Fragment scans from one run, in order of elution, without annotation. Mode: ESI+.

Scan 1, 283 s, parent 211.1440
m/z	norm. int.
86.098	22
98.059	12
112.027	4
114.089	8
126.007	4
138.120	4
140.149	8
144.993	4
146.020	4
149.944	2
153.064	4
153.095	7
154.074	5
154.095	4
166.120	3
183.120	3
183.150	9
187.151	5
209.137	4
211.146	100

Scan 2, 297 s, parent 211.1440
m/z	norm. int.
86.096	30
87.096	4
98.062	10
125.068	4
135.050	5
136.993	5
138.116	4
138.129	5
139.129	8
143.991	4
147.935	4
151.065	3
154.080	7
155.155	5
157.036	4
169.978	4
182.097	3
183.122	4
197.072	4
207.057	5
211.146	100

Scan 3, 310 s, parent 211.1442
m/z	norm. int.
86.096	6
98.052	3
99.091	5
137.075	3
138.129	11
154.076	7
164.115	5
168.959	3
169.961	4
183.150	9
184.156	5
194.114	3
211.145	100

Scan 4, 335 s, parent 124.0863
m/z	norm. int.
84.055	6
96.053	6
97.027	6
99.939	4
106.073	9
113.958	4
124.089	100

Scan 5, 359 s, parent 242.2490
m/z	norm. int.
79.055	13
120.079	16
159.115	9
167.068	5
170.962	7
173.012	8
175.087	8
181.050	6
242.251	100

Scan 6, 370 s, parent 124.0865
m/z	norm. int.
116.970	10
124.085	100

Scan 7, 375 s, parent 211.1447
m/z	norm. int.
86.096	32
98.061	10
100.992	8
129.017	11
183.156	14
198.132	11
211.147	100

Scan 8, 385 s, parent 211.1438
m/z	norm. int.
86.095	11
98.064	6
113.068	4
114.093	7
130.089	5
137.072	5
154.080	7
183.146	6
186.900	4
211.146	100

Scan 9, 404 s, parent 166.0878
m/z	norm. int.
82.052	11
102.971	10
103.062	10
120.078	100
120.117	7
124.083	18
142.967	14
152.958	10

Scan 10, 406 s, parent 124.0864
m/z	norm. int.
116.968	5
124.088	100

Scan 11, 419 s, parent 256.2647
m/z	norm. int.
95.012	11
128.962	6
135.071	9
145.014	8
148.959	6
156.887	11
173.917	6
188.124	3
195.140	6
196.217	7
229.153	6
230.882	9
233.890	6
251.914	8
256.266	100

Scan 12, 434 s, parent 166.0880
m/z	norm. int.
104.054	15
107.052	8
120.081	100
121.030	6
125.076	4
125.986	9
137.020	8
139.117	9
148.085	6
149.064	10
161.979	8
166.086	31

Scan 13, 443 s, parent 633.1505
m/z	norm. int.
148.064	3
167.060	3
169.020	4
190.891	4
194.974	3
207.004	3
225.040	3
225.068	4
226.070	4
252.981	4
280.819	3
281.047	4
287.997	4
344.857	3
356.048	3
358.065	7
371.106	4
417.054	4
433.068	4
610.903	3
617.562	5
633.150	100

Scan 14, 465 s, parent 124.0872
m/z	norm. int.
123.064	4
123.091	10
124.086	100

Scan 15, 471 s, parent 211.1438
m/z	norm. int.
86.097	22
93.942	3
98.061	5
138.126	9
154.069	8
211.147	100

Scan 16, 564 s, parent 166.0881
m/z	norm. int.
80.948	5
83.054	4
103.055	4
110.078	4
120.081	100
121.086	12
124.085	23
125.080	14
149.063	7
149.088	8

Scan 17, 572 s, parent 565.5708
m/z	norm. int.
281.297	13
282.281	85
283.285	20
299.305	41
309.330	20
310.313	100
311.314	19
327.337	39
328.341	8
565.572	52

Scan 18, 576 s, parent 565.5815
m/z	norm. int.
281.304	34
282.287	100
283.289	18
299.314	60
300.318	8
309.335	33
310.319	93
311.323	17
327.347	49
328.348	9
565.583	93

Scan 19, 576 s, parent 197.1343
m/z	norm. int.
98.063	15
99.068	13
104.061	10
120.084	8
123.080	13
139.155	10
142.150	19
147.112	11
148.118	18
151.127	11
154.078	14
169.135	23
180.077	11
181.105	12
182.972	5
197.134	100

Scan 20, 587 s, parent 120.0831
m/z	norm. int.
79.455	5
88.004	10
120.082	100

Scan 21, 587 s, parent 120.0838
m/z	norm. int.
75.000	7
91.051	5
93.075	7
94.069	5
98.002	8
103.056	21
105.071	15
120.082	100

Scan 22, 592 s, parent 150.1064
m/z	norm. int.
80.931	7
80.951	7
108.058	8
110.075	8
123.076	7
123.093	15
124.094	8
133.068	8
135.095	11
140.074	4
150.106	100

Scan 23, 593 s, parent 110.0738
m/z	norm. int.
78.999	6
83.996	7
84.997	5
87.008	6
88.008	11
97.011	12
98.007	9
100.015	5
110.073	100

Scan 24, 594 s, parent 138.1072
m/z	norm. int.
79.024	4
80.024	6
80.051	7
96.046	3
119.063	7
121.079	5
138.108	100

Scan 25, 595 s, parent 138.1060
m/z	norm. int.
79.038	8
80.052	12
93.073	10
94.066	7
112.059	14
119.976	8
138.105	100

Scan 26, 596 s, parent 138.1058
m/z	norm. int.
82.054	6
95.059	8
97.077	6
98.095	8
110.038	9
111.090	5
138.108	100

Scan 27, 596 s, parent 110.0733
m/z	norm. int.
88.006	8
88.021	10
96.070	4
106.018	6
110.074	100

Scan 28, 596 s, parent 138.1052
m/z	norm. int.
80.051	7
80.953	11
83.062	8
97.078	39
120.052	6
121.045	8
121.081	7
122.054	9
122.073	9
123.080	12
138.106	100

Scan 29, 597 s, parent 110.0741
m/z	norm. int.
79.003	5
88.008	9
97.012	16
110.074	100

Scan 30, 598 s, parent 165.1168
m/z	norm. int.
80.960	5
83.063	16
86.059	4
93.075	6
95.057	4
106.069	14
107.065	5
120.085	35
121.083	5
122.082	5
123.085	7
123.099	14
124.085	22
125.084	25
125.103	3
138.102	5
147.097	25
148.087	21
149.086	12
150.067	6
165.115	100

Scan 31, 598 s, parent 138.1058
m/z	norm. int.
81.036	3
81.054	5
83.063	3
94.075	6
95.067	10
96.085	5
97.062	4
97.078	4
110.087	4
129.956	6
138.107	100

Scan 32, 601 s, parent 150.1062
m/z	norm. int.
88.079	7
104.052	8
109.078	7
110.073	8
110.096	6
111.108	6
116.978	6
121.078	7
123.094	8
124.974	7
132.076	8
133.073	8
135.093	5
150.106	100

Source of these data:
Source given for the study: Homo sapiens
Acquired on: maXis
Material: culture supernatant
Setting: anaerobic
Medium: tryptic soy broth
Method: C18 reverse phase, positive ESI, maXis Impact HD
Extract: SPE, 100% methanol elution
Strain: Bacteroides eggerthii 1 2 48FAA
Study: HMP cultures full set
